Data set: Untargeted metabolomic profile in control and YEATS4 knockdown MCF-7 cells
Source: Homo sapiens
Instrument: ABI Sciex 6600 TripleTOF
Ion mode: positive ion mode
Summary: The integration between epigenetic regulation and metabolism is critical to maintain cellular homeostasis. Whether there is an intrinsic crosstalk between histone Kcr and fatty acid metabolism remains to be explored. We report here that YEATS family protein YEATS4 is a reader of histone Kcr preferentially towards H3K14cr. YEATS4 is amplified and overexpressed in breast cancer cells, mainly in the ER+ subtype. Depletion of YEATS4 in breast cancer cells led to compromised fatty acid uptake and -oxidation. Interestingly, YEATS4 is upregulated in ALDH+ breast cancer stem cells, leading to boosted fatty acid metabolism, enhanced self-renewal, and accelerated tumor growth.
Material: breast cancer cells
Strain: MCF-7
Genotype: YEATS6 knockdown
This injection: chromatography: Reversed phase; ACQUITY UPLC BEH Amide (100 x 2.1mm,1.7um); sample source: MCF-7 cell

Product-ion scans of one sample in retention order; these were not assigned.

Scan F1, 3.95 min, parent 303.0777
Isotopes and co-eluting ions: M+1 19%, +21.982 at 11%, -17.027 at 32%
56.966 (54)
60.084 (36)
65.969 (36)
67.983 (36)
81.999 (122)
85.032 (109)
86.038 (72)
87.039 (72)
98.976 (270)
132.087 (54)
147.017 (36)
156.016 (351)
160.051 (54)
168.025 (36)
170.042 (36)
171.009 (36)
174.029 (54)
184.015 (90)
186.028 (134)
195.032 (54)
197.045 (193)
199.066 (136)
200.009 (72)
204.038 (166)
225.038 (114)
229.034 (115)
243.057 (999)
258.060 (54)

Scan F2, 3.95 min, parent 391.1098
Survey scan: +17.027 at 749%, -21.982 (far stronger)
71.083 (42)
83.981 (42)
95.055 (42)
98.980 (84)
120.080 (84)
121.027 (42)
132.048 (42)
144.974 (42)
147.017 (42)
149.033 (210)
156.016 (84)
157.186 (42)
171.007 (42)
182.014 (42)
183.002 (84)
184.020 (42)
197.039 (84)
199.066 (42)
204.038 (84)
213.051 (42)
243.057 (168)
244.039 (168)
270.998 (84)
299.049 (84)
300.053 (126)
332.030 (84)
380.105 (84)
391.111 (999)

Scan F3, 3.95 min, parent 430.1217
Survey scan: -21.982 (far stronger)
93.872 (29)
120.087 (29)
132.087 (29)
147.013 (29)
149.031 (88)
160.051 (29)
172.012 (29)
187.029 (29)
188.073 (29)
189.850 (29)
204.042 (235)
204.757 (29)
205.045 (201)
205.982 (29)
223.061 (29)
223.992 (29)
230.178 (29)
264.066 (88)
265.048 (59)
299.046 (59)
300.051 (88)
339.076 (59)
351.111 (59)
369.119 (59)
370.133 (253)
386.127 (59)
391.111 (59)
430.121 (999)

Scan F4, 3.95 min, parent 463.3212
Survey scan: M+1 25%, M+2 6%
85.029 (48)
173.086 (55)
232.165 (999)

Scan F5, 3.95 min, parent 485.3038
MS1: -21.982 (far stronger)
173.086 (31)
195.071 (231)
232.161 (999)
254.146 (123)

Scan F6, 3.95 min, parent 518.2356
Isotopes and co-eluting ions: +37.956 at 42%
166.090 (51)
188.065 (51)
195.067 (77)
254.142 (77)
286.989 (51)
335.144 (102)
353.150 (999)
371.163 (51)
458.033 (51)

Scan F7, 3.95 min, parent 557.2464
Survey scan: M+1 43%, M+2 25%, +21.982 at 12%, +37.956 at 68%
120.084 (42)
188.063 (42)
205.105 (42)
228.012 (42)
244.033 (42)
263.096 (42)
353.147 (84)
375.132 (181)
391.111 (42)
392.160 (999)
393.151 (42)
410.185 (63)
497.115 (84)

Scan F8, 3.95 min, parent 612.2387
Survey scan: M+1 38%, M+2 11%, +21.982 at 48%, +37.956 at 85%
188.076 (68)
205.107 (66)
243.052 (179)
355.077 (36)
357.085 (36)
392.165 (72)
402.135 (36)
408.144 (166)
430.126 (85)
447.150 (999)

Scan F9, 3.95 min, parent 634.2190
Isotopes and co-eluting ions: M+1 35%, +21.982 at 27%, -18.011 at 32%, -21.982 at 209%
126.931 (40)
133.089 (40)
188.084 (40)
205.107 (40)
210.058 (40)
223.258 (40)
227.092 (40)
243.050 (40)
247.220 (40)
249.066 (80)
250.072 (40)
296.720 (40)
359.407 (40)
362.100 (40)
386.047 (40)
408.127 (40)
430.123 (201)
431.033 (40)
447.165 (121)
467.729 (40)
469.141 (999)
507.934 (40)
532.148 (40)
542.596 (40)
551.669 (121)
552.177 (80)
574.181 (80)
612.184 (121)

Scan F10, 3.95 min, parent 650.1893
224.960 (15)
249.066 (15)
250.047 (15)
307.899 (15)
319.008 (15)
372.274 (15)
373.080 (15)
389.786 (15)
419.214 (59)
424.299 (15)
430.129 (15)
446.102 (30)
466.126 (44)
469.129 (30)
472.364 (15)
485.094 (44)
516.812 (15)
548.139 (44)
551.652 (15)
552.161 (15)
557.145 (15)
567.650 (30)
590.118 (15)
592.028 (15)
605.999 (15)
634.194 (15)
648.204 (30)
650.184 (999)

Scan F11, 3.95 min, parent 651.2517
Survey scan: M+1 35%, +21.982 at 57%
205.103 (66)
243.059 (66)
419.234 (44)
420.227 (44)
430.118 (110)
447.156 (999)
466.123 (88)
467.131 (44)

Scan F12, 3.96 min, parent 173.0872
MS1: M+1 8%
43.059 (171)
44.050 (171)
44.908 (171)
45.036 (171)
45.968 (171)
48.923 (171)
50.912 (171)
54.948 (171)
56.052 (200)
57.036 (171)
57.909 (171)
58.063 (171)
59.047 (171)
61.992 (171)
71.052 (171)
82.999 (400)
85.030 (999)
110.952 (171)
111.986 (171)
112.141 (171)
112.925 (171)
116.073 (200)
117.062 (200)
118.054 (200)
122.919 (200)
125.129 (171)
128.878 (171)
129.052 (171)

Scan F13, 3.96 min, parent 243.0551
56.965 (203)
64.920 (101)
65.969 (101)
79.983 (304)
81.998 (203)
98.983 (203)
100.981 (304)
102.972 (101)
110.881 (101)
128.043 (101)
131.023 (203)
144.948 (101)
156.016 (999)
158.003 (101)
160.005 (101)
168.015 (203)
170.036 (203)
172.012 (203)
173.790 (87)
174.029 (203)
182.037 (101)
184.018 (101)
188.042 (101)
197.054 (203)
200.011 (203)
218.960 (101)
225.049 (101)
229.034 (304)

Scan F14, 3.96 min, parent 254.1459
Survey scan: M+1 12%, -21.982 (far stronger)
56.967 (127)
59.049 (254)
67.981 (127)
83.962 (127)
84.083 (127)
88.050 (127)
89.038 (999)
98.976 (127)
100.110 (127)
100.974 (127)
103.069 (127)
107.054 (127)
117.050 (127)
120.086 (890)
127.987 (127)
131.052 (127)
135.004 (127)
156.021 (127)
159.022 (127)
163.931 (109)
166.094 (127)
166.960 (127)
168.014 (109)
169.793 (109)
186.035 (254)
195.045 (127)
204.040 (127)
230.244 (127)

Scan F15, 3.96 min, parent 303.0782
56.967 (60)
65.968 (60)
67.983 (90)
71.952 (60)
81.997 (151)
98.980 (444)
132.085 (60)
147.020 (60)
156.018 (859)
160.051 (60)
170.031 (179)
171.001 (90)
172.008 (60)
174.031 (120)
176.046 (60)
184.014 (273)
186.037 (120)
188.049 (60)
195.032 (166)
197.050 (428)
199.062 (322)
200.011 (90)
204.038 (222)
213.042 (90)
225.036 (120)
229.036 (120)
243.050 (999)
258.059 (120)

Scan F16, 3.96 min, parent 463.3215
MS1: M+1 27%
85.030 (59)
173.086 (50)
232.165 (999)

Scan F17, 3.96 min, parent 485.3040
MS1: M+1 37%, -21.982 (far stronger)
173.088 (35)
195.071 (232)
232.165 (999)
254.150 (93)

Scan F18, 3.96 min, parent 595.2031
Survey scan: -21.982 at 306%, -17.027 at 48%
52.042 (86)
88.880 (86)
100.039 (86)
113.943 (86)
120.123 (86)
153.926 (86)
159.087 (86)
188.074 (172)
195.077 (86)
196.115 (86)
210.060 (86)
227.090 (172)
241.851 (86)
249.086 (86)
253.848 (86)
254.142 (86)
268.231 (172)
275.747 (86)
278.285 (86)
284.315 (86)
302.245 (172)
352.429 (86)
386.361 (86)
391.105 (172)
430.120 (999)
512.667 (172)
513.160 (172)
595.198 (429)

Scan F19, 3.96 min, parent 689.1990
148.061 (69)
153.950 (69)
170.854 (69)
178.918 (69)
180.046 (69)
195.092 (69)
199.896 (69)
227.096 (137)
249.075 (69)
295.798 (69)
297.226 (69)
305.288 (137)
314.226 (69)
320.397 (69)
336.140 (69)
342.196 (137)
358.073 (69)
391.873 (69)
396.823 (69)
408.308 (69)
430.138 (137)
458.234 (740)
460.200 (69)
481.084 (69)
485.093 (137)
499.876 (69)
595.215 (137)
689.192 (999)

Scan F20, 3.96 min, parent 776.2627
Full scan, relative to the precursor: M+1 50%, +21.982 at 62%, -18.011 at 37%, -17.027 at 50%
99.947 (60)
148.969 (60)
154.944 (60)
157.969 (60)
160.026 (60)
161.202 (60)
166.092 (60)
178.873 (60)
180.973 (60)
190.084 (60)
193.236 (60)
202.233 (60)
210.058 (60)
210.845 (60)
211.214 (60)
219.957 (60)
221.881 (60)
225.059 (60)
227.081 (60)
229.773 (60)
292.792 (60)
296.255 (60)
353.955 (60)
370.186 (60)
414.934 (120)
458.228 (120)
611.178 (999)
689.215 (120)

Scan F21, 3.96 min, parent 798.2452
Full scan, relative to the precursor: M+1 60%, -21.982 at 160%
119.058 (55)
133.881 (55)
147.095 (55)
197.908 (55)
201.223 (55)
210.056 (110)
247.721 (55)
273.119 (55)
330.002 (55)
338.866 (55)
341.196 (55)
356.315 (55)
357.138 (55)
410.936 (55)
465.270 (55)
488.243 (110)
572.999 (55)
573.147 (55)
576.328 (55)
606.144 (55)
611.178 (164)
633.185 (110)
664.191 (55)
673.003 (55)
685.714 (55)
695.638 (55)
696.031 (55)
798.253 (999)

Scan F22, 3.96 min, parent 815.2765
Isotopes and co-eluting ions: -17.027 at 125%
50.068 (67)
55.037 (134)
78.109 (67)
147.028 (67)
186.006 (67)
201.002 (67)
242.767 (67)
249.068 (67)
264.980 (67)
265.277 (67)
296.006 (67)
378.704 (67)
449.772 (67)
489.355 (67)
497.836 (67)
523.568 (67)
550.520 (67)
558.794 (67)
563.875 (67)
577.617 (67)
578.739 (67)
582.156 (67)
611.165 (201)
622.095 (67)
630.190 (67)
647.968 (67)
650.184 (999)
798.273 (201)

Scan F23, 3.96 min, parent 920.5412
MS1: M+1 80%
40.978 (69)
155.949 (69)
159.048 (69)
161.993 (69)
232.902 (69)
246.184 (69)
246.793 (69)
256.819 (69)
319.392 (69)
327.988 (69)
330.137 (69)
336.158 (69)
354.124 (69)
356.304 (69)
377.081 (69)
391.942 (69)
395.411 (69)
426.424 (139)
427.693 (69)
439.792 (69)
458.243 (208)
584.256 (69)
598.370 (69)
650.162 (139)
689.377 (661)
815.254 (139)
874.543 (139)
920.554 (999)

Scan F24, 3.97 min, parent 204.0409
53.040 (181)
56.965 (181)
58.978 (72)
62.927 (72)
65.039 (109)
65.965 (109)
67.983 (322)
69.034 (72)
71.953 (145)
77.041 (382)
79.982 (72)
81.999 (145)
84.048 (145)
91.058 (271)
93.073 (109)
96.045 (109)
97.031 (145)
99.047 (72)
102.048 (109)
103.057 (999)
105.046 (109)
112.980 (72)
130.071 (72)
131.962 (72)
138.058 (145)
159.018 (109)
186.033 (145)
190.022 (145)

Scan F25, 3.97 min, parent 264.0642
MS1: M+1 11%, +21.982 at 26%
56.967 (275)
65.968 (94)
67.981 (999)
72.962 (127)
81.998 (137)
83.975 (62)
98.976 (571)
133.001 (33)
144.999 (33)
147.016 (489)
150.003 (33)
158.034 (80)
160.049 (245)
160.995 (45)
165.029 (33)
172.010 (33)
174.029 (133)
176.044 (415)
178.060 (51)
186.027 (391)
190.024 (266)
204.042 (604)
222.052 (33)

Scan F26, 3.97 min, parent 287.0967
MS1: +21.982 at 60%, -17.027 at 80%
56.966 (359)
67.986 (359)
72.962 (215)
83.000 (527)
98.976 (287)
111.008 (359)
112.034 (144)
120.089 (144)
130.075 (144)
132.085 (144)
135.951 (144)
147.015 (359)
148.018 (144)
154.937 (510)
163.956 (215)
172.950 (215)
177.047 (568)
186.029 (568)
187.033 (215)
196.952 (407)
198.969 (359)
204.044 (452)
205.051 (780)
214.962 (602)
223.059 (215)
226.081 (999)
242.076 (215)
270.076 (215)

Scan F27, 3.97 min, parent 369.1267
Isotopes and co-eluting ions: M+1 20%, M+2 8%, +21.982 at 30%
56.968 (42)
67.981 (125)
72.962 (32)
120.084 (63)
147.016 (138)
160.049 (50)
174.032 (73)
176.046 (107)
186.029 (122)
190.024 (46)
204.042 (999)
214.958 (47)
222.050 (57)

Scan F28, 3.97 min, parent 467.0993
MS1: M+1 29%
135.054 (14)
147.022 (28)
155.049 (14)
160.133 (14)
165.014 (14)
166.092 (14)
176.046 (42)
190.024 (14)
193.914 (14)
201.780 (14)
204.040 (114)
205.262 (14)
214.936 (14)
217.028 (14)
222.056 (42)
229.977 (14)
243.065 (28)
278.011 (28)
302.008 (28)
315.021 (28)
320.027 (100)
357.387 (28)
369.124 (28)
375.031 (92)
376.039 (169)
409.149 (28)
422.082 (28)
467.097 (999)

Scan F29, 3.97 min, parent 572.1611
89.112 (26)
152.119 (13)
162.840 (13)
171.167 (13)
187.243 (13)
191.149 (13)
196.885 (13)
205.194 (13)
217.210 (13)
217.757 (13)
220.032 (13)
226.225 (13)
242.010 (13)
257.949 (13)
262.007 (13)
271.285 (13)
315.009 (26)
388.101 (26)
407.079 (26)
425.287 (26)
450.088 (26)
452.126 (26)
467.103 (39)
481.096 (39)
512.119 (26)
569.667 (26)
570.392 (26)
572.169 (999)

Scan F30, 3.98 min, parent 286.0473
56.967 (124)
65.965 (32)
67.983 (355)
72.961 (57)
81.998 (88)
145.003 (32)
147.020 (280)
150.002 (32)
158.035 (32)
160.048 (126)
160.995 (42)
165.025 (32)
171.020 (32)
172.014 (53)
174.027 (74)
176.046 (273)
178.066 (32)
186.028 (260)
190.026 (93)
198.965 (42)
204.040 (999)
222.051 (95)

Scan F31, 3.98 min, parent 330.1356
98.976 (999)
100.118 (47)
120.081 (35)
127.012 (105)
140.991 (35)
183.000 (388)
188.067 (47)
198.965 (144)
204.042 (59)
226.968 (35)
229.047 (63)
271.063 (35)

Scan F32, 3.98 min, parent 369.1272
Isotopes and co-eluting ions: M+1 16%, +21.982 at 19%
56.966 (31)
67.982 (65)
120.083 (37)
147.017 (75)
160.050 (52)
174.027 (31)
176.046 (82)
186.026 (90)
204.040 (999)
214.961 (57)
222.049 (53)
286.987 (37)
369.125 (76)

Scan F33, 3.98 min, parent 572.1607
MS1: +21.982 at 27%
166.096 (27)
176.033 (27)
179.054 (27)
190.024 (27)
204.046 (54)
281.085 (27)
324.096 (27)
331.094 (13)
331.388 (13)
333.787 (13)
339.687 (13)
340.281 (13)
345.358 (13)
355.732 (13)
355.992 (13)
357.758 (13)
362.743 (13)
365.089 (13)
367.378 (13)
367.825 (13)
368.281 (27)
369.131 (13)
437.494 (27)
452.136 (40)
480.096 (27)
512.076 (27)
531.060 (27)
572.160 (999)

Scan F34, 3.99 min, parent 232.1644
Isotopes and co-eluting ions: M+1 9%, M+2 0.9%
85.032 (999)

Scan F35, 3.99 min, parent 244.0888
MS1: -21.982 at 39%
85.032 (999)

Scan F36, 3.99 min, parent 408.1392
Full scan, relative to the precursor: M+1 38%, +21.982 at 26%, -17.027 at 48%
186.035 (37)
197.039 (37)
204.036 (123)
243.057 (999)
261.060 (112)
363.129 (37)
408.144 (47)

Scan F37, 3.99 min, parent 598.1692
149.184 (157)
166.089 (157)
216.044 (157)
243.059 (314)
246.844 (79)
250.190 (157)
257.947 (79)
258.747 (79)
266.231 (79)
269.922 (79)
272.695 (79)
273.008 (79)
274.697 (79)
275.046 (79)
304.113 (157)
345.057 (157)
359.072 (157)
389.055 (314)
407.886 (157)
433.085 (314)
438.100 (157)
482.118 (157)
493.116 (157)
525.459 (157)
538.147 (236)
554.134 (690)
556.990 (157)
598.162 (999)

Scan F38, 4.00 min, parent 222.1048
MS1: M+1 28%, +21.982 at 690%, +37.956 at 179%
98.979 (999)

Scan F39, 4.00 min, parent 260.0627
98.978 (999)

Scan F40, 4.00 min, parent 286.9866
56.966 (123)
67.984 (245)
82.999 (245)
98.979 (400)
120.083 (184)
126.974 (61)
130.071 (123)
132.085 (123)
147.018 (123)
148.026 (123)
153.966 (123)
154.940 (999)
158.035 (123)
160.046 (123)
162.004 (123)
172.955 (184)
174.025 (123)
176.048 (123)
177.047 (123)
186.035 (123)
187.030 (123)
196.948 (307)
198.967 (657)
204.040 (123)
205.043 (348)
214.963 (628)
216.182 (123)
226.077 (444)

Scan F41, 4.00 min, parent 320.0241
56.968 (259)
74.932 (647)
81.996 (259)
98.979 (259)
112.925 (259)
117.035 (259)
120.088 (259)
140.010 (518)
154.935 (999)
156.950 (259)
170.022 (259)
171.015 (259)
172.946 (518)
181.948 (694)
189.065 (259)
190.179 (259)
192.000 (518)
194.011 (259)
200.029 (389)
203.122 (259)
204.044 (518)
217.990 (259)
219.984 (259)
238.004 (389)
242.943 (518)
274.010 (389)
275.002 (518)
302.019 (389)

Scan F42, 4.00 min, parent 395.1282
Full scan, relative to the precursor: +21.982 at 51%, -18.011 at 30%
113.988 (134)
141.046 (67)
142.023 (101)
147.017 (67)
158.017 (347)
170.016 (134)
186.014 (999)
189.067 (101)
204.038 (393)
227.285 (34)
228.873 (34)
229.858 (34)
230.016 (34)
230.914 (34)
232.969 (34)
233.821 (34)
233.997 (34)
235.138 (34)
236.124 (34)
237.961 (34)
238.150 (34)
279.079 (259)
289.101 (67)
307.108 (134)
335.116 (101)
336.135 (67)
351.095 (522)
354.154 (67)

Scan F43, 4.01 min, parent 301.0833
54.985 (77)
60.962 (77)
62.003 (77)
81.997 (155)
98.000 (155)
98.985 (77)
113.991 (77)
114.899 (77)
126.024 (232)
130.933 (77)
140.058 (77)
154.940 (77)
170.020 (999)
172.800 (77)
173.064 (77)
179.990 (77)
182.996 (77)
193.942 (77)
197.924 (77)
198.925 (77)
213.028 (77)
214.973 (77)
218.094 (77)
225.256 (77)
228.915 (77)
240.962 (77)
243.057 (77)
258.258 (77)

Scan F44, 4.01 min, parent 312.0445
47.908 (121)
55.919 (121)
56.989 (121)
59.048 (121)
72.941 (121)
95.085 (121)
96.021 (242)
98.979 (121)
100.966 (121)
113.991 (121)
124.045 (121)
125.995 (121)
131.157 (121)
133.058 (121)
138.971 (121)
140.005 (121)
144.969 (121)
149.995 (121)
158.022 (121)
159.925 (121)
167.999 (604)
170.058 (484)
180.973 (242)
186.016 (242)
195.997 (242)
198.985 (999)
232.107 (242)
271.003 (242)

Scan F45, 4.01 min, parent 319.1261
77.037 (333)
86.100 (333)
86.887 (333)
98.980 (666)
110.047 (999)
120.086 (666)
127.072 (333)
133.089 (333)
136.102 (333)
137.072 (333)
138.953 (333)
144.855 (333)
165.022 (333)
167.919 (333)
180.010 (333)
180.956 (333)
184.074 (333)
186.012 (333)
188.065 (999)
199.001 (333)
202.076 (333)
204.034 (333)
207.898 (333)
214.967 (333)
215.961 (333)
220.122 (333)
257.126 (999)
260.003 (999)

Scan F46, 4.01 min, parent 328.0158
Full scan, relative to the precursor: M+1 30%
85.024 (63)
89.055 (63)
98.987 (189)
120.084 (63)
126.028 (126)
127.023 (63)
127.872 (63)
132.150 (63)
132.964 (63)
138.060 (189)
144.154 (63)
152.052 (63)
154.935 (189)
165.965 (63)
167.079 (63)
170.016 (126)
182.077 (63)
196.952 (189)
198.969 (328)
208.038 (126)
214.963 (999)
226.079 (126)
226.965 (126)
267.995 (189)
268.973 (189)
270.060 (126)
286.985 (126)
309.996 (252)

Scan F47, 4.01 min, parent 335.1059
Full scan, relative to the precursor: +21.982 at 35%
81.997 (38)
97.994 (137)
126.025 (144)
170.018 (999)
176.043 (51)
186.031 (70)
188.030 (38)
204.040 (311)

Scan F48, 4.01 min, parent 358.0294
98.979 (137)
147.017 (55)
154.937 (55)
170.020 (110)
198.967 (55)
204.044 (55)
214.963 (82)
238.011 (55)
256.975 (999)
268.004 (55)
274.983 (82)
279.967 (55)
286.041 (55)
341.103 (82)

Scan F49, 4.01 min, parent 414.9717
44.946 (108)
65.089 (108)
79.025 (108)
85.036 (108)
98.986 (108)
107.973 (108)
119.098 (108)
123.848 (108)
174.974 (108)
197.232 (108)
214.965 (108)
221.889 (108)
243.052 (323)
256.979 (999)
270.039 (108)
272.739 (108)
274.976 (108)
288.883 (108)
293.035 (215)
293.302 (108)
304.304 (108)
310.997 (108)
325.043 (108)
355.131 (108)
356.026 (108)
357.085 (108)
358.201 (108)
368.011 (108)

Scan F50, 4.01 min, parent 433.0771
129.022 (150)
139.046 (150)
149.031 (150)
160.824 (150)
166.083 (150)
170.022 (150)
180.926 (150)
188.061 (150)
226.001 (150)
230.016 (150)
232.259 (150)
235.127 (150)
235.975 (150)
243.984 (150)
247.083 (150)
248.166 (150)
256.973 (301)
302.002 (301)
304.054 (301)
312.018 (301)
320.028 (849)
341.999 (301)
371.082 (301)
374.034 (601)
375.149 (301)
392.048 (999)
415.067 (301)
433.073 (859)

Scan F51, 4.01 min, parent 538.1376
73.048 (57)
104.054 (57)
147.068 (85)
155.126 (28)
155.832 (28)
164.021 (28)
192.779 (28)
201.114 (28)
203.260 (28)
225.072 (57)
249.190 (28)
281.066 (142)
282.064 (85)
283.065 (114)
299.085 (28)
339.796 (57)
374.045 (57)
404.060 (57)
417.050 (142)
433.084 (57)
442.464 (57)
447.067 (57)
478.124 (57)
479.095 (57)
496.993 (57)
505.125 (114)
520.144 (57)
538.137 (999)
